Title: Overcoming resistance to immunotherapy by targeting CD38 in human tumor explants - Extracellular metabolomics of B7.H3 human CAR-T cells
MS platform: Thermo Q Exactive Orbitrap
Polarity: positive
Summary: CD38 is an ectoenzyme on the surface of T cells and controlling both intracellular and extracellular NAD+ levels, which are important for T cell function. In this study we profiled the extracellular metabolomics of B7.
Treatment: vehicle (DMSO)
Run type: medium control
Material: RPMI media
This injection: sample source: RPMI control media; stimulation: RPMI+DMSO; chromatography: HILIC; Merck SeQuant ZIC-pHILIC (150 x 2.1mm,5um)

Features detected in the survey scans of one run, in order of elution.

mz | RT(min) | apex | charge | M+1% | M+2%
337.217 | 11.04 | 4.9e5 | - | - | -
363.168 | 11.06 | 2.1e6 | 1 | 16 | -
519.124 | 11.06 | 1.5e6 | 1 | 16 | -
457.131 | 11.06 | 1.4e6 | - | - | -
337.011 | 11.06 | 8.2e5 | - | - | -
199.108 | 11.06 | 6.8e5 | - | - | -
353.167 | 11.06 | 6.3e5 | - | - | -
301.151 | 11.06 | 6.2e5 | - | - | -
260.113 | 11.06 | 5.7e5 | - | - | -
275.171 | 11.06 | 4.8e5 | - | - | -
518.127 | 11.06 | 4.2e5 | - | - | -
278.124 | 11.06 | 3.9e5 | - | - | -
216.123 | 11.06 | 3.4e5 | - | - | -
440.150 | 11.08 | 2.3e6 | - | - | -
548.261 | 11.08 | 1.9e6 | 1 | 19 | -
521.112 | 11.08 | 9.1e5 | - | - | -
415.149 | 11.08 | 8.7e5 | - | - | -
340.666 | 11.08 | 6.7e5 | - | - | -
70.065 | 11.08 | 5.9e5 | - | - | -
362.172 | 11.08 | 4.9e5 | - | - | -
262.071 | 11.08 | 4.9e5 | - | - | -
245.124 | 11.08 | 4.6e5 | - | - | -
291.167 | 11.08 | 4.3e5 | - | - | -
187.119 | 11.08 | 3.6e5 | - | - | -
359.154 | 11.10 | 2.5e6 | 1 | 17 | -
341.164 | 11.10 | 2.1e6 | 2 | 26 | -
247.104 | 11.10 | 1.6e6 | 1 | 10 | -
257.161 | 11.10 | 9.3e5 | - | - | -
203.114 | 11.10 | 7.1e5 | - | - | -
84.292 | 11.10 | 6.2e5 | - | - | -
309.109 | 11.10 | 5.3e5 | - | - | -
265.112 | 11.10 | 4.6e5 | - | - | -
266.150 | 11.10 | 4.5e5 | - | - | -
158.093 | 11.10 | 4.4e5 | - | - | -
673.335 | 11.10 | 3.5e5 | - | - | -
198.113 | 11.12 | 5.0e5 | - | - | -
175.119 | 11.13 | 2.3e6 | 1 | 9 | -
111.044 | 11.13 | 7.9e5 | - | - | -
333.140 | 11.13 | 3.5e5 | - | - | -
114.092 | 11.17 | 2.6e6 | 1 | 8 | -
130.159 | 11.17 | 1.9e6 | - | - | -
184.108 | 11.17 | 8.5e5 | - | - | -
553.181 | 11.17 | 7.6e5 | - | - | -
206.114 | 11.17 | 4.7e5 | - | - | -
314.108 | 11.19 | 1.4e6 | 1 | 14 | -
231.061 | 11.19 | 5.4e5 | - | - | -
351.151 | 11.19 | 3.7e5 | - | - | -
260.088 | 11.19 | 3.5e5 | - | - | -
112.087 | 11.21 | 2.2e6 | - | - | -
274.056 | 11.21 | 1.4e6 | 1 | 11 | -
130.086 | 11.21 | 1.0e6 | - | - | -
305.146 | 11.21 | 5.0e5 | - | - | -
392.288 | 11.21 | 4.8e5 | - | - | -
331.148 | 11.21 | 4.0e5 | - | - | -
265.103 | 11.21 | 3.6e5 | - | - | -
210.061 | 11.23 | 2.2e6 | 1 | 7 | -
323.156 | 11.23 | 1.4e6 | 1 | 13 | -
133.105 | 11.23 | 5.6e5 | - | - | -
291.083 | 11.23 | 4.7e5 | - | - | -
252.993 | 11.27 | 9.3e5 | - | - | -
181.009 | 11.27 | 5.7e5 | - | - | -
315.153 | 11.29 | 2.6e6 | - | - | -
204.148 | 11.29 | 8.4e5 | - | - | -
365.083 | 11.29 | 8.1e5 | - | - | -
362.070 | 11.29 | 7.1e5 | - | - | -
369.101 | 11.29 | 6.8e5 | - | - | -
291.130 | 11.29 | 5.9e5 | - | - | -
172.108 | 11.29 | 4.6e5 | - | - | -
300.108 | 11.31 | 1.2e6 | - | - | -
158.129 | 11.31 | 4.7e5 | - | - | -
419.080 | 11.31 | 3.7e5 | - | - | -
138.055 | 11.33 | 1.5e6 | - | - | -
234.122 | 11.37 | 3.4e5 | - | - | -
299.037 | 11.40 | 7.0e5 | - | - | -
258.061 | 11.40 | 6.0e5 | - | - | -
417.064 | 11.40 | 5.5e5 | - | - | -
137.071 | 11.40 | 3.5e5 | - | - | -
434.107 | 11.46 | 6.9e5 | - | - | -
221.150 | 11.46 | 5.4e5 | - | - | -
427.096 | 11.48 | 1.5e6 | 1 | 16 | 10
247.056 | 11.48 | 6.0e5 | - | - | -
452.082 | 11.48 | 5.4e5 | 1 | 16 | -
236.124 | 11.48 | 5.1e5 | - | - | -
234.077 | 11.50 | 5.7e5 | - | - | -
329.048 | 11.50 | 4.0e5 | - | - | -
145.061 | 11.58 | 7.3e5 | - | - | -
381.065 | 11.58 | 5.4e5 | - | - | -
130.098 | 11.60 | 3.3e6 | 1 | 6 | -
295.094 | 11.60 | 1.7e6 | - | - | -
464.130 | 11.60 | 9.0e5 | 1 | 23 | -
276.156 | 11.66 | 5.8e5 | - | - | -
310.169 | 11.73 | 2.7e6 | - | - | -
173.104 | 11.73 | 9.0e5 | 1 | 7 | -
192.051 | 11.73 | 6.5e5 | - | - | -
273.145 | 11.73 | 5.4e5 | 1 | 12 | -
293.102 | 11.73 | 4.1e5 | - | - | -
291.155 | 11.79 | 6.9e5 | - | - | -
311.171 | 11.81 | 3.6e5 | - | - | -
364.099 | 11.83 | 1.7e6 | 1 | 13 | -
331.148 | 11.85 | 5.6e5 | - | - | -
347.072 | 11.91 | 1.6e6 | 1 | 14 | 2
201.984 | 11.91 | 8.7e5 | - | - | -
369.054 | 11.91 | 4.4e5 | 1 | 13 | -
238.038 | 11.91 | 4.0e5 | - | - | -
147.113 | 11.93 | 8.5e5 | 1 | 7 | -
619.167 | 11.95 | 2.2e6 | 1 | 21 | 10
307.077 | 11.95 | 1.2e6 | 1 | 11 | -
164.067 | 12.01 | 2.0e6 | 1 | 4 | 15
195.025 | 12.01 | 1.7e6 | 1 | 9 | 13
141.051 | 12.01 | 6.3e5 | 1 | 10 | 16
262.888 | 12.11 | 4.6e5 | - | - | -
142.939 | 12.13 | 7.9e5 | - | - | -
201.040 | 12.19 | 1.2e6 | 1 | 10 | -
657.236 | 12.19 | 7.2e5 | 1 | 30 | 8
292.103 | 12.19 | 6.4e5 | 1 | 12 | -
244.024 | 12.19 | 3.7e5 | - | - | -
133.028 | 12.21 | 4.7e5 | - | - | -
202.997 | 12.21 | 3.9e5 | 1 | 14 | 17
248.022 | 12.21 | 3.7e5 | - | - | -
137.983 | 12.23 | 4.5e5 | - | - | -
274.092 | 12.25 | 1.4e6 | 1 | 15 | -
353.998 | 12.25 | 5.4e5 | 1 | 21 | 16
297.057 | 12.27 | 1.1e6 | 1 | 16 | 15
256.030 | 12.27 | 9.1e5 | 1 | 13 | 14
274.041 | 12.27 | 3.8e5 | 1 | 16 | 16
215.017 | 12.35 | 6.4e5 | 1 | 7 | -
191.139 | 12.44 | 9.0e5 | 1 | 9 | -
116.066 | 12.46 | 5.1e5 | - | - | -
155.079 | 12.48 | 6.9e5 | - | - | -
177.087 | 12.48 | 4.0e5 | - | - | -
315.153 | 12.50 | 1.4e6 | 1 | 12 | -
163.108 | 12.50 | 6.2e5 | - | - | -
70.065 | 12.52 | 2.7e6 | 1 | 5 | -
134.094 | 12.52 | 5.5e5 | - | - | -
177.061 | 12.54 | 8.1e5 | - | - | -
133.104 | 12.56 | 3.5e5 | - | - | -
116.074 | 12.56 | 3.5e5 | - | - | -
128.071 | 12.62 | 2.9e6 | - | - | -
189.135 | 12.62 | 1.1e6 | - | - | -
319.077 | 12.62 | 3.9e5 | - | - | -
161.129 | 12.64 | 3.2e6 | - | - | -
132.066 | 12.68 | 1.2e6 | 1 | 7 | -
132.077 | 12.70 | 4.3e5 | - | - | -
156.077 | 12.82 | 2.8e6 | - | - | -
130.087 | 12.82 | 2.6e6 | 1 | 6 | -
144.102 | 12.82 | 4.6e5 | - | - | -
128.954 | 12.82 | 4.6e5 | - | - | -
130.050 | 12.89 | 1.3e6 | - | - | -
251.124 | 12.89 | 5.5e5 | 1 | 9 | -
309.129 | 12.93 | 4.2e5 | - | - | -
203.151 | 12.95 | 6.4e5 | 1 | 7 | -
309.080 | 12.97 | 4.5e5 | - | - | -
156.077 | 13.09 | 3.1e6 | - | - | -
104.071 | 13.09 | 1.7e6 | 1 | 5 | -
319.161 | 13.09 | 1.3e6 | - | - | -
133.105 | 13.09 | 3.8e5 | - | - | -
118.086 | 13.11 | 2.8e6 | - | - | -
145.061 | 13.25 | 1.7e6 | - | - | -
114.092 | 13.25 | 1.5e6 | 1 | 7 | -
290.124 | 13.25 | 9.5e5 | 1 | 17 | -
272.113 | 13.25 | 3.9e5 | - | - | -
168.139 | 13.25 | 3.6e5 | - | - | -
309.129 | 13.31 | 9.3e5 | - | - | -
342.140 | 13.31 | 7.7e5 | - | - | -
325.161 | 13.33 | 1.0e6 | 1 | 18 | -
234.077 | 13.33 | 7.8e5 | 1 | 9 | -
189.135 | 13.33 | 7.4e5 | - | - | -
487.214 | 13.33 | 6.9e5 | 1 | 29 | -
110.071 | 13.35 | 4.6e5 | - | - | -
144.982 | 13.35 | 3.6e5 | - | - | -
128.071 | 13.37 | 3.1e6 | - | - | -
337.172 | 13.39 | 2.9e6 | - | - | -
109.101 | 13.39 | 3.8e5 | - | - | -
246.181 | 13.41 | 2.6e6 | 1 | 13 | -
262.140 | 13.41 | 7.9e5 | - | - | -
165.088 | 13.41 | 3.5e5 | - | - | -
130.081 | 13.43 | 1.1e6 | - | - | -
74.097 | 13.43 | 5.8e5 | - | - | -
130.079 | 13.43 | 4.2e5 | - | - | -
912.802 | 13.45 | 4.2e5 | - | - | -
147.107 | 13.46 | 2.4e6 | - | - | -
213.099 | 13.46 | 1.3e6 | 1 | 11 | -
147.105 | 13.46 | 1.1e6 | - | - | -
147.123 | 13.46 | 4.8e5 | - | - | -
149.120 | 13.46 | 4.7e5 | - | - | -
251.135 | 13.46 | 4.3e5 | - | - | -
112.076 | 13.48 | 9.5e5 | - | - | -
214.091 | 13.48 | 7.3e5 | - | - | -
293.219 | 13.48 | 6.9e5 | - | - | -
147.103 | 13.48 | 4.0e5 | - | - | -
147.093 | 13.48 | 4.0e5 | - | - | -
191.103 | 13.50 | 1.1e6 | - | - | -
845.561 | 13.50 | 3.4e5 | - | - | -
191.077 | 13.52 | 3.0e6 | 1 | 9 | -
169.095 | 13.52 | 2.4e6 | 1 | 8 | -
359.164 | 13.52 | 9.7e5 | 1 | 16 | -
154.124 | 13.52 | 7.6e5 | - | - | -
131.084 | 13.52 | 5.8e5 | - | - | -
210.109 | 13.52 | 5.1e5 | - | - | -
101.107 | 13.52 | 5.1e5 | - | - | -
845.499 | 13.52 | 4.9e5 | - | - | -
901.734 | 13.52 | 3.9e5 | - | - | -
90.095 | 13.52 | 3.8e5 | - | - | -
99.092 | 13.54 | 4.3e5 | - | - | -
102.091 | 13.54 | 3.5e5 | - | - | -
147.119 | 13.56 | 2.5e6 | - | - | -
148.110 | 13.56 | 2.4e6 | 1 | 6 | -
359.205 | 13.56 | 5.4e5 | - | - | -
147.066 | 13.56 | 5.1e5 | - | - | -
315.188 | 13.58 | 7.0e5 | 1 | 18 | -
582.274 | 13.58 | 6.8e5 | 1 | 28 | -
147.132 | 13.58 | 4.5e5 | - | - | -
136.100 | 13.58 | 4.5e5 | - | - | -
137.117 | 13.58 | 3.5e5 | - | - | -
147.162 | 13.60 | 5.9e5 | - | - | -
194.085 | 13.60 | 5.3e5 | - | - | -
130.106 | 13.64 | 5.0e5 | - | - | -
233.125 | 13.70 | 7.0e5 | - | - | -
130.050 | 13.74 | 1.1e6 | - | - | -
147.077 | 13.74 | 1.1e6 | - | - | -
70.065 | 13.79 | 9.8e5 | - | - | -
175.057 | 13.79 | 8.6e5 | - | - | -
152.048 | 13.79 | 3.9e5 | - | - | -
219.083 | 13.85 | 1.3e6 | - | - | -
393.195 | 13.85 | 9.5e5 | - | - | -
567.307 | 13.89 | 5.1e5 | - | - | -
83.060 | 13.91 | 3.0e6 | - | - | -
175.146 | 13.91 | 1.2e6 | - | - | -
213.075 | 13.91 | 7.2e5 | - | - | -
893.544 | 13.95 | 6.4e5 | - | - | -
719.437 | 13.97 | 1.8e6 | - | - | -
159.096 | 13.97 | 1.2e6 | - | - | -
74.024 | 13.97 | 5.4e5 | - | - | -
175.372 | 13.97 | 5.0e5 | - | - | -
174.867 | 13.97 | 4.0e5 | - | - | -
387.187 | 13.97 | 3.7e5 | - | - | -
157.109 | 13.99 | 3.1e6 | - | - | -
175.056 | 13.99 | 3.0e6 | - | - | -
175.132 | 13.99 | 2.0e6 | - | - | -
114.103 | 13.99 | 2.0e6 | - | - | -
131.129 | 13.99 | 1.1e6 | - | - | -
698.456 | 13.99 | 1.0e6 | - | - | -
351.237 | 13.99 | 6.1e5 | - | - | -
238.115 | 14.01 | 1.2e6 | - | - | -
871.565 | 14.01 | 1.1e6 | 1 | 34 | -
372.216 | 14.01 | 7.2e5 | - | - | -
73.063 | 14.01 | 6.0e5 | - | - | -
147.110 | 14.01 | 3.5e5 | - | - | -
720.437 | 14.02 | 5.4e5 | - | - | -
128.082 | 14.02 | 3.7e5 | - | - | -
145.109 | 14.04 | 2.5e6 | - | - | -
146.093 | 14.04 | 1.0e6 | - | - | -
129.114 | 14.04 | 6.3e5 | - | - | -
87.079 | 14.04 | 5.4e5 | - | - | -
235.098 | 14.04 | 4.6e5 | - | - | -
173.104 | 14.04 | 4.6e5 | - | - | -
894.547 | 14.04 | 3.8e5 | - | - | -
546.328 | 14.06 | 6.1e5 | - | - | -
174.866 | 14.06 | 5.4e5 | - | - | -
180.075 | 14.06 | 3.6e5 | - | - | -
368.197 | 14.06 | 3.6e5 | - | - | -
175.134 | 14.08 | 1.5e6 | - | - | -
129.074 | 14.08 | 3.9e5 | - | - | -
177.126 | 14.10 | 1.4e6 | - | - | -
175.092 | 14.10 | 1.3e6 | - | - | -
212.151 | 14.10 | 9.5e5 | - | - | -
175.183 | 14.12 | 2.4e6 | - | - | -
545.327 | 14.12 | 1.8e6 | - | - | -
73.063 | 14.12 | 4.8e5 | - | - | -
166.087 | 14.12 | 3.6e5 | - | - | -
359.239 | 14.14 | 8.2e5 | - | - | -
184.124 | 14.14 | 8.2e5 | - | - | -
175.141 | 14.14 | 7.6e5 | - | - | -
292.198 | 14.14 | 5.5e5 | - | - | -
113.071 | 14.14 | 4.5e5 | - | - | -
175.151 | 14.14 | 4.4e5 | - | - | -
175.098 | 14.16 | 8.5e5 | - | - | -
175.095 | 14.18 | 1.3e6 | - | - | -
198.105 | 14.18 | 5.6e5 | - | - | -
371.201 | 14.18 | 4.7e5 | - | - | -
179.091 | 14.22 | 8.4e5 | - | - | -
73.063 | 14.22 | 3.7e5 | - | - | -
174.088 | 14.22 | 3.6e5 | - | - | -
112.087 | 14.25 | 2.5e6 | - | - | -
393.195 | 14.25 | 1.1e6 | - | - | -
219.083 | 14.27 | 1.8e6 | - | - | -
235.057 | 14.27 | 3.5e5 | - | - | -
253.097 | 14.33 | 4.7e5 | - | - | -
175.056 | 14.47 | 5.6e5 | - | - | -
190.132 | 14.49 | 4.0e5 | - | - | -
83.061 | 14.51 | 2.1e6 | - | - | -
89.071 | 14.51 | 1.1e6 | - | - | -
114.092 | 14.53 | 1.6e6 | - | - | -
144.113 | 14.53 | 5.0e5 | - | - | -
130.159 | 14.59 | 2.3e6 | - | - | -
144.982 | 14.61 | 5.2e5 | - | - | -
235.093 | 14.62 | 9.5e5 | - | - | -
157.109 | 14.62 | 5.3e5 | - | - | -
187.225 | 14.78 | 7.3e5 | - | - | -
250.140 | 14.80 | 3.7e5 | - | - | -
146.081 | 14.82 | 3.0e6 | - | - | -
228.196 | 14.82 | 8.6e5 | - | - | -
158.154 | 14.84 | 6.3e5 | - | - | -
141.051 | 14.84 | 3.6e5 | - | - | -
124.087 | 14.86 | 7.7e5 | - | - | -
110.071 | 14.86 | 4.7e5 | - | - | -
130.050 | 14.94 | 2.6e6 | 1 | 5 | -
337.172 | 14.94 | 1.3e6 | - | - | -
309.129 | 14.94 | 1.3e6 | - | - | -
132.077 | 14.94 | 4.1e5 | - | - | -
180.087 | 14.96 | 3.5e5 | - | - | -
194.118 | 14.98 | 5.7e5 | - | - | -
200.201 | 15.02 | 5.5e5 | - | - | -
175.113 | 15.08 | 5.5e5 | - | - | -
74.097 | 15.15 | 8.2e5 | - | - | -
88.076 | 15.17 | 1.3e6 | - | - | -
202.181 | 15.17 | 5.8e5 | - | - | -
175.113 | 15.17 | 5.7e5 | - | - | -
119.082 | 15.29 | 1.4e6 | - | - | -
190.108 | 15.31 | 9.3e5 | - | - | -
114.066 | 15.41 | 3.4e5 | - | - | -
104.071 | 15.43 | 2.6e6 | - | - | -
83.061 | 15.43 | 2.0e6 | - | - | -
109.101 | 15.43 | 4.8e5 | - | - | -
130.159 | 15.45 | 2.5e6 | - | - | -
257.933 | 15.45 | 9.5e5 | - | - | -
166.098 | 15.45 | 3.4e5 | - | - | -
172.133 | 15.47 | 2.8e6 | - | - | -
155.107 | 15.47 | 3.8e5 | - | - | -
262.888 | 15.47 | 3.7e5 | - | - | -
284.197 | 15.53 | 3.6e5 | 1 | 16 | -
128.107 | 15.76 | 4.1e5 | - | - | -
152.048 | 15.78 | 7.2e5 | - | - | -
187.144 | 15.78 | 3.5e5 | - | - | -
114.092 | 15.80 | 2.3e6 | - | - | -
156.077 | 15.86 | 3.3e6 | - | - | -
116.082 | 15.88 | 6.9e5 | - | - | -
119.090 | 15.88 | 3.4e5 | - | - | -
171.149 | 15.96 | 3.5e5 | - | - | -
367.183 | 16.02 | 1.8e6 | - | - | -
151.601 | 16.30 | 1.2e6 | 2 | 13 | -
176.103 | 16.32 | 7.9e5 | - | - | -
156.077 | 16.42 | 3.0e6 | - | - | -
290.124 | 16.57 | 2.5e6 | 1 | 13 | -
239.139 | 16.57 | 1.6e6 | - | - | -
292.142 | 16.57 | 9.1e5 | - | - | -
214.091 | 16.57 | 5.8e5 | - | - | -
168.139 | 16.57 | 5.8e5 | - | - | -
272.113 | 16.57 | 5.5e5 | - | - | -
194.085 | 16.57 | 4.4e5 | - | - | -
301.147 | 16.57 | 3.7e5 | - | - | -
156.077 | 16.63 | 2.9e6 | - | - | -
156.077 | 16.71 | 3.0e6 | - | - | -
300.645 | 16.71 | 1.4e6 | - | - | -
163.072 | 16.89 | 1.9e6 | 1 | 7 | -
143.040 | 16.99 | 9.5e5 | - | - | -
156.077 | 17.07 | 2.8e6 | - | - | -
128.954 | 17.07 | 2.5e6 | - | - | -
105.066 | 17.19 | 4.5e5 | - | - | -
544.247 | 17.33 | 8.8e5 | - | - | -
263.146 | 17.34 | 2.8e6 | 1 | 8 | -
526.237 | 17.34 | 1.2e6 | 1 | 25 | -
135.077 | 17.34 | 7.4e5 | - | - | -
148.061 | 17.34 | 4.7e5 | - | - | -
194.115 | 17.36 | 1.2e6 | 1 | 10 | -
144.928 | 17.44 | 8.7e5 | - | - | -
180.964 | 17.44 | 4.9e5 | - | - | -
140.972 | 17.44 | 4.8e5 | - | - | -
186.944 | 17.44 | 3.5e5 | - | - | -
226.937 | 17.44 | 3.4e5 | - | - | -
582.274 | 17.46 | 2.5e6 | 1 | 25 | 8
132.077 | 17.48 | 5.7e5 | - | - | -
234.077 | 17.50 | 1.5e6 | - | - | -
212.033 | 17.50 | 6.2e5 | - | - | -
510.852 | 17.56 | 6.1e5 | - | - | -
248.931 | 17.56 | 5.5e5 | - | - | -
407.189 | 17.56 | 5.4e5 | - | - | -
398.841 | 17.56 | 4.3e5 | - | - | -
128.947 | 17.58 | 2.0e6 | - | - | -
106.972 | 17.58 | 9.4e5 | - | - | -
320.904 | 17.58 | 5.8e5 | - | - | -
722.780 | 17.58 | 3.8e5 | - | - | -
968.778 | 17.59 | 2.2e6 | - | - | -
633.851 | 17.59 | 8.3e5 | - | - | -
784.741 | 17.59 | 4.1e5 | - | - | -
186.957 | 17.59 | 4.1e5 | - | - | -
128.992 | 17.61 | 1.6e6 | - | - | -
425.868 | 17.61 | 1.6e6 | - | - | -
601.847 | 17.61 | 8.5e5 | - | - | -
539.848 | 17.61 | 8.0e5 | - | - | -
929.761 | 17.61 | 4.1e5 | - | - | -
487.843 | 17.63 | 1.8e6 | - | - | -
234.906 | 17.63 | 1.8e6 | - | - | -
274.895 | 17.63 | 1.7e6 | - | - | -
718.802 | 17.63 | 1.7e6 | - | - | -
711.757 | 17.63 | 6.9e5 | - | - | -
793.766 | 17.63 | 6.4e5 | - | - | -
359.896 | 17.63 | 5.4e5 | - | - | -
877.748 | 17.63 | 4.7e5 | - | - | -
561.829 | 17.65 | 9.6e5 | - | - | -
